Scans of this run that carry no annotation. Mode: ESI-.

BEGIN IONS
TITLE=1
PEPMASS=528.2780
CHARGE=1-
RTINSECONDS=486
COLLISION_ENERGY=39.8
168.0367 4
224.0639 13
242.0737 2
253.2110 100
254.2147 23
255.2252 4
265.1417 70
266.1408 3
END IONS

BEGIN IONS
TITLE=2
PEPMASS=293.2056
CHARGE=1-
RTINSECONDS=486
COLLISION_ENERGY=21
111.0776 3
163.0175 2
169.9999 12
183.0077 100
184.0141 18
190.9844 2
197.0248 5
198.0304 3
207.0024 2
211.0274 2
212.0451 2
225.0534 3
228.9585 2
239.0682 3
245.9762 2
253.2046 3
272.9682 2
272.9912 3
276.9826 5
END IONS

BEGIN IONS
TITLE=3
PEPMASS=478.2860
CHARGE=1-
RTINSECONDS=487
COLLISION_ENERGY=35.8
152.9920 4
168.0399 6
224.0623 10
242.0735 2
253.2103 100
254.1862 3
254.2149 23
255.2288 7
END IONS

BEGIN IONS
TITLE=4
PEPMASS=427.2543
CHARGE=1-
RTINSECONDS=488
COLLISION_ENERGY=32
116.9738 34
210.1572 12
278.9664 7
306.0424 70
309.1673 39
322.9802 6
328.9903 6
331.2056 38
331.2239 49
332.2192 9
340.9709 20
342.9606 24
345.2856 12
346.9314 12
347.2823 16
350.9670 10
352.2633 7
356.9684 30
364.9627 30
367.3418 7
368.9380 34
391.2764 100
392.2785 37
412.4582 5
END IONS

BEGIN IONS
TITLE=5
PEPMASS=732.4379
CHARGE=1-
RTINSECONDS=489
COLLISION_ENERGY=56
265.1422 100
266.1450 14
267.1391 5
END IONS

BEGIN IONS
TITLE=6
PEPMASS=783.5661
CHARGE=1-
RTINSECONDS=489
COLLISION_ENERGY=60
265.1424 37
266.1454 8
345.2736 4
347.2871 4
391.2781 100
392.2803 30
393.2788 4
END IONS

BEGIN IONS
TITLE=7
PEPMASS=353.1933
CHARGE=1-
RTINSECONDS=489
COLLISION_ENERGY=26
122.9705 4
122.9996 1
124.9653 2
140.9804 2
141.1261 2
142.9744 1
166.9884 1
170.9899 4
171.0903 1
171.2220 1
183.1412 2
183.1695 1
183.8133 1
212.0439 1
216.9758 3
217.0060 2
226.9726 1
232.9596 2
237.9915 1
257.0083 1
293.0008 2
296.9504 1
297.1458 10
298.1498 2
306.9760 2
308.9693 3
309.2462 1
313.9895 2
314.9458 2
314.9892 1
316.9766 2
323.1928 1
332.9677 3
334.9871 4
337.1042 2
353.1933 100
END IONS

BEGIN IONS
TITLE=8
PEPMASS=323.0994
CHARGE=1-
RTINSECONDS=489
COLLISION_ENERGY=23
183.0053 4
199.1337 3
254.9814 4
265.1416 100
266.1426 15
267.1393 3
END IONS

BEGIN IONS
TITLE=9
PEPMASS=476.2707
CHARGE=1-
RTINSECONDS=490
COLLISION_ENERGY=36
140.0072 4
152.9903 7
168.0362 4
196.0327 6
224.0649 8
253.2108 100
254.2146 23
255.2254 3
279.2263 62
280.2299 16
END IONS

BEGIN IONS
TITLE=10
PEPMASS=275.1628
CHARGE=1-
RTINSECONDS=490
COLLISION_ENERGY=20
119.9848 8
120.0136 1
124.0368 4
125.0899 1
128.9929 8
131.0066 5
132.9939 3
142.0643 3
148.0362 6
149.0512 3
161.0393 3
162.9901 5
164.9876 5
170.9709 6
178.9807 4
184.9694 2
190.9892 3
192.9783 8
193.0042 1
196.9805 3
203.0708 12
203.1013 2
205.1094 1
205.1553 10
207.9733 3
228.9803 7
231.8763 2
233.1293 5
233.1487 4
235.0202 3
243.9760 4
248.0502 6
256.9938 2
275.1610 100
END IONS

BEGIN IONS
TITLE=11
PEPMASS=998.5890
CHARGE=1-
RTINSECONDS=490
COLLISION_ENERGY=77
254.2138 2
265.1415 100
266.1451 14
267.1422 7
297.1484 3
END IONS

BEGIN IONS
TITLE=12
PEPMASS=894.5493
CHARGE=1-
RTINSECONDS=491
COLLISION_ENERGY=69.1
168.0381 3
224.0645 12
227.1962 100
228.1986 13
229.2008 2
265.1419 13
266.1432 2
452.2721 6
END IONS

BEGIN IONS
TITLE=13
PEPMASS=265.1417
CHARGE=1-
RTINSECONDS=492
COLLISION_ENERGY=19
114.9076 1
265.1421 100
END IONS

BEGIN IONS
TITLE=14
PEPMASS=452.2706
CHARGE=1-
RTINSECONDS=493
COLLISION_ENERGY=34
168.0351 4
168.8882 2
220.9741 2
224.0644 5
227.1543 2
227.1962 100
228.1994 23
255.2277 3
END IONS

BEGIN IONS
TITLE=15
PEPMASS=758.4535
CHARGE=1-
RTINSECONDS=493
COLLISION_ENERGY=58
265.1418 100
266.1452 17
267.1423 5
END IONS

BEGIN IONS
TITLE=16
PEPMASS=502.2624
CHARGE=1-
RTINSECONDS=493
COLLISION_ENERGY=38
152.9923 3
168.0409 3
224.0647 13
227.1964 100
228.2005 18
277.2091 7
279.2266 20
280.2298 6
END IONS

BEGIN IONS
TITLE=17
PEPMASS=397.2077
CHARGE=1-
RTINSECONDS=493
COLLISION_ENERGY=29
122.9720 10
127.0329 3
137.0907 2
142.0776 2
150.0084 2
162.9900 2
173.1914 2
174.0587 4
191.0951 4
202.9856 2
208.9924 2
211.0259 2
213.1212 3
217.0064 4
240.9779 2
254.9860 2
256.9801 1
259.9807 2
277.2128 3
279.0129 2
279.9500 2
288.9822 2
310.9715 2
316.9558 2
316.9765 2
317.1691 3
337.9889 2
338.9679 2
338.9931 2
340.9253 2
340.9774 2
352.9568 3
361.0031 2
365.2088 2
377.9901 2
397.2110 100
END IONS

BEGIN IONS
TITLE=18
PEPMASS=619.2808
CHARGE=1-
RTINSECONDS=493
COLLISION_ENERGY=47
128.8883 3
152.9910 100
153.9933 3
155.0995 3
166.0225 2
205.1875 3
222.9952 3
231.2042 4
241.0058 46
242.0111 7
243.0151 5
246.9771 3
252.0105 3
259.2348 5
265.1403 8
285.9771 2
293.9958 3
300.9989 2
303.1880 8
303.2260 42
304.2301 13
312.9777 2
315.0446 5
320.9921 2
330.9303 2
332.9941 4
354.1948 3
362.9746 3
364.9761 3
367.9823 2
395.0243 3
396.9261 3
416.9914 3
435.9238 2
473.9452 3
522.9634 2
END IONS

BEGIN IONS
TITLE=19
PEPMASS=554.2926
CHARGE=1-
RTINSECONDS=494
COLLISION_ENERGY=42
152.9916 5
168.0390 3
224.0641 10
265.1402 5
266.1439 5
267.1419 2
271.2214 2
277.2102 4
279.2269 100
280.2292 22
281.2306 3
END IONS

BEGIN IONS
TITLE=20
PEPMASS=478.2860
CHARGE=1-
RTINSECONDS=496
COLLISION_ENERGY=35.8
152.9919 6
168.0387 6
224.0632 7
242.0779 3
253.2113 100
254.2136 20
255.2254 5
458.9914 2
END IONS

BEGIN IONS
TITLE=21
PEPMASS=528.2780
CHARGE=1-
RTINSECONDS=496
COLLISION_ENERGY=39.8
168.0378 3
224.0626 9
242.0737 3
253.2116 100
254.2144 16
255.2279 5
265.1423 9
303.2266 2
END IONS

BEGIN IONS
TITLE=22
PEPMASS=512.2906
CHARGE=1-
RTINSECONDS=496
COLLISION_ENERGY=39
152.9938 4
168.0367 6
224.0658 10
227.1968 100
228.2006 15
241.2107 12
END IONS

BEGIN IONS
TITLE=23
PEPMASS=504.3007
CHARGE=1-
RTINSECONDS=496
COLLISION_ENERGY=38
152.9917 7
168.0397 9
224.0625 7
227.1970 43
228.2011 7
229.1962 2
242.0733 4
279.2268 100
280.2041 3
280.2308 18
281.2332 2
END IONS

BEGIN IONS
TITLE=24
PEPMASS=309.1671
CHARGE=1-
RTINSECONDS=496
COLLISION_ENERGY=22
122.9706 4
183.0067 100
184.0115 15
185.0049 2
197.0225 13
239.0694 3
249.2162 8
293.2045 5
309.1651 39
END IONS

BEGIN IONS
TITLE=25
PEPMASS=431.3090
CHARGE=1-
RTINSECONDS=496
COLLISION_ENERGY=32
129.0903 4
138.0180 4
150.0672 3
152.9910 5
178.9808 2
183.0053 2
196.8762 4
199.1626 2
204.1832 2
232.9772 2
239.9835 2
305.1724 2
314.2112 3
328.9766 2
331.2200 100
332.2224 36
333.2231 2
334.2298 3
352.9872 3
366.8946 2
366.9902 2
390.9722 2
414.9731 2
431.3068 15
END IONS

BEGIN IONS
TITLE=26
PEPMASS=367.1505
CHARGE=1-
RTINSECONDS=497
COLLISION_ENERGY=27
134.9305 3
140.1120 6
142.9869 4
146.0677 3
151.0155 5
151.8100 3
167.1279 3
183.0076 4
191.1192 3
207.1703 3
208.1476 3
216.9855 4
222.9885 3
254.9531 7
256.9910 3
257.0825 4
265.1426 7
268.9787 3
270.9926 3
277.2189 9
286.9765 3
290.9814 4
302.9991 5
305.2436 4
306.9985 4
307.2595 3
308.9876 4
309.1456 4
309.1681 5
309.9543 3
311.1585 10
326.9685 3
328.9828 5
350.1166 3
351.2454 3
367.1515 100
END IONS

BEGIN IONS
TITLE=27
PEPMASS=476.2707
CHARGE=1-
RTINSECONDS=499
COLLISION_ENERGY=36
140.0083 6
152.9912 6
155.1026 2
168.0338 3
196.0342 8
214.0427 4
224.0638 10
242.0711 3
253.2117 100
254.2160 22
255.2293 7
279.2269 98
280.2309 19
281.2263 2
END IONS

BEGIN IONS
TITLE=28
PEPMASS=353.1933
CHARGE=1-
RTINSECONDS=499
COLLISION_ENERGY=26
101.0220 2
112.0045 1
120.0540 2
122.9569 2
122.9726 11
123.9786 2
134.9979 3
140.8562 2
152.9939 2
157.9871 1
161.1821 3
166.9975 1
178.9898 1
183.0140 1
204.9833 1
211.0401 1
220.9685 1
231.0022 1
238.0522 2
247.9843 2
251.2301 1
253.2143 1
273.8661 1
276.9727 2
278.9891 1
279.1760 2
285.9889 1
296.9839 2
297.1056 3
297.1485 2
312.9844 2
314.9829 1
316.9697 1
333.9859 1
334.9730 4
353.1922 100
END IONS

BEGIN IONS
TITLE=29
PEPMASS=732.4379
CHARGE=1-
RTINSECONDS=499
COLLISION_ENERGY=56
265.1415 100
266.1447 12
267.1401 5
END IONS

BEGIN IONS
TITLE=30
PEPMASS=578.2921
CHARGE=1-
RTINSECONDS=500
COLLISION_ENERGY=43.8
112.9817 4
116.9953 2
152.9915 10
158.9874 3
160.0586 3
168.0037 3
168.0392 24
177.0897 3
216.9805 2
224.0335 2
224.0651 24
225.0712 2
231.2093 3
232.9804 3
239.1121 5
242.0746 14
244.9782 3
259.2360 15
278.9782 3
285.1188 3
286.2249 2
303.1896 5
303.2264 100
304.2294 19
316.9819 3
326.9785 3
328.9965 3
338.9776 3
352.9696 4
354.9785 4
366.9742 3
412.9442 2
414.9681 3
420.9645 5
430.9615 2
478.9023 3
END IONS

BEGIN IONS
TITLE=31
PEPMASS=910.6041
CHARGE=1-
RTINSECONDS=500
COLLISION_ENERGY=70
152.9922 4
168.0386 2
224.0642 5
242.0756 2
265.1409 19
266.1440 4
279.2267 52
280.2020 2
280.2311 12
297.1452 3
327.2635 3
329.2785 3
343.2575 3
345.2718 7
346.2768 2
347.2862 4
348.2925 2
391.2774 100
392.2804 28
393.2849 9
395.1791 2
504.2953 3
END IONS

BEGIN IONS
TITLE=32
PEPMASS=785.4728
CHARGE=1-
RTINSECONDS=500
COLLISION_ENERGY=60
265.1424 100
266.1451 47
267.1403 29
268.1434 4
311.1614 3
END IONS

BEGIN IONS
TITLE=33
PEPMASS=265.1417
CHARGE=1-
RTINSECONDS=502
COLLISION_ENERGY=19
136.0734 1
137.9929 1
265.1429 100
END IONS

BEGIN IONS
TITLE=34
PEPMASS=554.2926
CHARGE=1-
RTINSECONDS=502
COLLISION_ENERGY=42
152.9915 4
168.0388 4
224.0640 9
242.0741 3
279.2276 100
280.2304 23
END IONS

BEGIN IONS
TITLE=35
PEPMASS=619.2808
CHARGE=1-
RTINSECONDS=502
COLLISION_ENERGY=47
102.9528 3
151.1481 2
152.9919 100
153.0816 3
153.9951 6
171.0058 4
177.0739 2
177.1608 3
179.0457 3
191.1050 3
217.1805 3
222.9978 7
223.9718 3
231.2015 2
234.9721 2
241.0065 74
241.9683 3
242.0070 7
242.9899 2
257.2208 2
259.0086 6
259.2360 9
265.1422 3
282.9622 2
286.1715 2
303.1691 2
303.2260 43
304.2295 15
315.0420 11
316.9972 2
330.1344 3
376.9924 2
401.0397 2
416.9913 3
END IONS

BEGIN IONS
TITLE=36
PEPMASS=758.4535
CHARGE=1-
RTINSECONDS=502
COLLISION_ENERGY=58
265.0907 3
265.1422 100
266.1454 16
267.1416 5
END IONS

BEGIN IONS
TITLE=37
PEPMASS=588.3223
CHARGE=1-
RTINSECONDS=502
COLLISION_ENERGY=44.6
125.9306 4
134.0986 4
135.0648 4
152.9605 4
152.9916 25
154.9873 6
163.0701 6
165.9918 5
168.0394 20
173.9849 6
193.1192 5
205.1920 9
206.1940 5
224.0629 41
229.1962 4
231.2052 5
242.0746 12
253.1275 4
259.2364 14
265.1435 4
285.2158 4
287.1325 4
288.9823 5
290.9628 7
303.2266 100
304.2284 25
305.2292 9
312.1653 8
339.9885 5
340.9867 4
352.9778 6
354.9551 5
403.9791 5
462.9073 4
510.9885 6
531.9775 4
END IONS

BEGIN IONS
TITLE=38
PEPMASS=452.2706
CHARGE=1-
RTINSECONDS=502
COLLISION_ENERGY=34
111.0660 2
116.0755 2
120.0637 3
122.0410 4
129.0901 2
137.0582 2
152.9910 12
168.0382 5
177.1225 3
203.1006 2
224.0623 7
227.1962 100
228.1996 19
231.1403 2
243.0692 2
255.2280 18
256.2330 9
279.0008 2
326.9798 2
330.9764 2
334.9912 2
412.9657 2
414.9692 3
END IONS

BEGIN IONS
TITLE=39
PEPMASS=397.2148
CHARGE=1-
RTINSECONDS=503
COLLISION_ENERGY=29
109.9608 3
115.0732 1
122.9744 5
140.9913 2
141.8802 3
153.9871 2
160.8368 1
167.0784 1
173.8376 1
180.9847 2
183.1648 2
202.9707 1
204.9799 1
210.9855 2
211.0262 3
227.9798 1
240.9840 2
244.9780 3
264.9846 1
291.2594 1
295.2134 2
298.1817 1
303.9879 1
311.9748 3
315.2522 1
325.2060 5
328.9703 3
335.2896 2
353.1461 3
368.1951 3
369.2727 2
376.9801 2
378.9883 1
379.2283 1
384.2427 2
397.2159 100
END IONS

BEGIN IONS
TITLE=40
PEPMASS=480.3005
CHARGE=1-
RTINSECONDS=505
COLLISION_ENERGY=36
152.9915 6
224.0649 5
242.0767 2
253.2105 3
254.2153 3
255.2272 100
256.2300 12
257.2306 4
END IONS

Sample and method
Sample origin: Homo sapiens
Instrument: Agilent 6550 QTOF
Preparation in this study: Chloroform-methanol (2:1) extraction split into aqueous and organic fractions, reconstituted in methanol-water with reserpine internal standard; HILIC and RPLC on Agilent 6550 Q-TOF, positive and negative ionization.
Method: RPLC negative mode
Material: follicular fluid
Run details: sample source: Follicular fluid; fertility status: Control
Data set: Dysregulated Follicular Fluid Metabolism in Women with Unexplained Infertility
